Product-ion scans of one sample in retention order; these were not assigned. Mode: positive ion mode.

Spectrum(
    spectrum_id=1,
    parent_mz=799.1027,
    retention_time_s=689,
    mz=[799.1027, 605.0740, 587.0590, 411.0463, 217.0178],
    intensity=[15, 29, 4, 100, 51]
)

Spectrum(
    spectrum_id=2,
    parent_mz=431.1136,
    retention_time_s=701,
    mz=[431.1098, 237.0830, 195.0357, 134.9780, 116.9682],
    intensity=[9, 100, 62, 3, 13]
)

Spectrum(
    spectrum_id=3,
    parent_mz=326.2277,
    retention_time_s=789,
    mz=[326.2318, 309.2825, 309.2551, 309.2277, 309.1722, 308.2229, 308.1441, 291.2042, 280.2322, 265.9855, 251.2000, 240.1616, 233.1895, 215.1802, 199.0270, 195.0260, 183.1009, 181.0159, 175.1444, 175.1304, 147.1176, 121.1023, 117.0902, 109.1032, 95.0871, 93.0724, 81.0701, 76.0407, 59.0511],
    intensity=[100, 4, 2, 71, 5, 19, 3, 3, 3, 6, 18, 4, 12, 6, 5, 2, 6, 5, 3, 2, 2, 3, 7, 2, 2, 3, 6, 2, 10]
)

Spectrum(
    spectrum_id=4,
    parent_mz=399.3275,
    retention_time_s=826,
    mz=[399.3240, 382.3658, 382.2432, 382.1949, 381.3146, 381.2122, 380.9262, 363.3082, 356.9870, 353.3236, 340.9484, 339.1647, 338.9629, 323.3337, 299.1620, 296.2961, 274.9646, 256.9664, 217.0170, 205.0533, 199.0718, 195.0366, 175.1143, 173.0954, 145.0997, 59.0633, 57.0734],
    intensity=[100, 8, 1, 1, 24, 1, 1, 3, 1, 1, 1, 2, 21, 1, 8, 4, 1, 2, 16, 2, 5, 1, 2, 6, 1, 5, 1]
)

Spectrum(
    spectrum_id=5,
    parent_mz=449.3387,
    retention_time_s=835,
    mz=[449.3453, 414.3484, 414.3047, 368.3417, 255.1116, 255.0985, 254.9713, 253.0862, 238.9987, 232.9914, 196.0413, 195.0367, 116.9685, 59.0630],
    intensity=[100, 2, 3, 6, 3, 8, 4, 3, 3, 2, 3, 21, 4, 58]
)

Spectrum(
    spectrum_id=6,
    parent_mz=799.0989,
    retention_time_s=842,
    mz=[799.0995, 605.0734, 587.0604, 411.0462, 217.0177],
    intensity=[20, 33, 4, 100, 54]
)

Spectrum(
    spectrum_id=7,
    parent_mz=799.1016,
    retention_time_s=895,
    mz=[799.1019, 605.0737, 587.0581, 411.0465, 217.0178],
    intensity=[20, 33, 5, 100, 55]
)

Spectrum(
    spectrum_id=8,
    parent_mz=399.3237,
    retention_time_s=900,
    mz=[399.3250, 382.4064, 382.3674, 381.3149, 381.2220, 363.3139, 356.9835, 339.3427, 339.1552, 339.0449, 338.9590, 320.9555, 299.1600, 296.2936, 279.0273, 269.1840, 256.9651, 217.0179, 199.0750, 195.0353, 175.1100, 173.0954, 145.1000, 109.1012, 59.0628],
    intensity=[100, 1, 5, 24, 1, 1, 2, 1, 3, 1, 18, 1, 9, 5, 1, 2, 4, 14, 5, 1, 2, 6, 1, 1, 8]
)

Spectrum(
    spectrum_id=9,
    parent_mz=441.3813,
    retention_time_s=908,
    mz=[441.3774, 424.2675, 406.2438, 383.3076, 381.0084, 378.1856, 364.1964, 337.0102, 321.2225, 321.2136, 299.0107, 294.9721, 259.0614, 217.0169, 195.0387, 153.0037, 115.0756, 59.0628],
    intensity=[100, 22, 14, 80, 58, 45, 38, 27, 7, 12, 5, 7, 13, 9, 25, 7, 9, 78]
)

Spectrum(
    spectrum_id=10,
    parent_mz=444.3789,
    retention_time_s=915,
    mz=[444.3804, 427.3873, 427.3629, 427.3040, 427.2216, 409.3875, 409.3692, 409.3313, 385.2113, 384.2115, 384.1898, 384.0501, 383.9893, 381.3059, 362.1927, 347.3113, 343.1262, 315.2584, 315.1801, 297.2474, 277.2149, 250.1758, 250.1431, 250.1091, 238.9951, 227.1723, 227.0585, 222.8926, 217.0146, 203.1260, 195.0357, 185.1166, 165.0930, 121.0663, 59.0772, 59.0626],
    intensity=[100, 8, 12, 39, 11, 6, 5, 5, 6, 11, 11, 4, 4, 4, 14, 15, 6, 8, 41, 7, 6, 24, 7, 5, 10, 6, 6, 4, 10, 5, 5, 25, 5, 8, 5, 41]
)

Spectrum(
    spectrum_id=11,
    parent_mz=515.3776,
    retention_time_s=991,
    mz=[498.4542, 455.2167, 455.1954, 455.0097, 385.0092, 352.8719, 345.0511, 321.2400, 263.0564, 238.9992, 237.0824, 217.0156, 195.0343, 59.0626],
    intensity=[9, 14, 4, 100, 5, 5, 3, 7, 4, 31, 29, 10, 26, 13]
)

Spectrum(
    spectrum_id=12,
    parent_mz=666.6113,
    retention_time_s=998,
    mz=[666.6165, 369.3510],
    intensity=[31, 100]
)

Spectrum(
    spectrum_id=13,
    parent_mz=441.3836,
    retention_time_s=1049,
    mz=[441.3812, 424.2490, 406.2473, 383.3059, 381.0107, 378.1893, 364.1957, 356.1729, 336.9664, 259.0710, 232.9960, 217.0154, 195.0362, 87.0478, 59.0633],
    intensity=[100, 37, 8, 72, 54, 12, 15, 10, 7, 12, 8, 15, 27, 4, 90]
)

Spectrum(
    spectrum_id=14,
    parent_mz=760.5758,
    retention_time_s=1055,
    mz=[760.5793, 505.1038, 371.0530, 281.0539, 184.0731],
    intensity=[100, 1, 1, 1, 17]
)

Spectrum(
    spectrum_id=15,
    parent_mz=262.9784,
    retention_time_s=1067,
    mz=[262.9808, 221.0889, 220.9676, 205.0618, 205.0150, 203.1112, 203.0759, 203.0375, 203.0173, 195.0355, 180.9803, 179.0342, 162.0039, 161.0655, 161.0296, 143.0555, 143.0190, 142.9757, 120.9818, 119.0206, 116.9675, 105.0302, 104.9932, 101.9497, 101.0090, 98.9761, 82.9990],
    intensity=[100, 6, 10, 3, 2, 37, 42, 3, 2, 16, 10, 4, 4, 25, 15, 58, 42, 5, 3, 13, 11, 2, 60, 7, 64, 5, 32]
)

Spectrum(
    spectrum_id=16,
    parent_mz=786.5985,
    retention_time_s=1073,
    mz=[786.5969, 184.0733],
    intensity=[100, 22]
)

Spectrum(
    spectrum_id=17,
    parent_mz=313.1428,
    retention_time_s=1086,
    mz=[313.1453, 296.1960, 239.0731, 205.0845, 149.0231, 119.0902, 118.0866, 91.0555, 59.0628],
    intensity=[34, 9, 9, 30, 100, 32, 32, 95, 3]
)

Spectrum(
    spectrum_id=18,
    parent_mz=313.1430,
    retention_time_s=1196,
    mz=[313.1445, 296.1953, 205.0885, 149.0239, 121.0281, 119.0895, 118.0856, 91.0554],
    intensity=[31, 8, 29, 100, 4, 13, 13, 87]
)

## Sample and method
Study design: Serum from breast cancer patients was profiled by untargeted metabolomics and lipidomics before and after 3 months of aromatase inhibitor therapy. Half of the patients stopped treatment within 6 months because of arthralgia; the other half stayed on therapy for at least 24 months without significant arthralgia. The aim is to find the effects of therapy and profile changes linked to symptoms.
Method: positive mode
Run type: pooled QC
Study: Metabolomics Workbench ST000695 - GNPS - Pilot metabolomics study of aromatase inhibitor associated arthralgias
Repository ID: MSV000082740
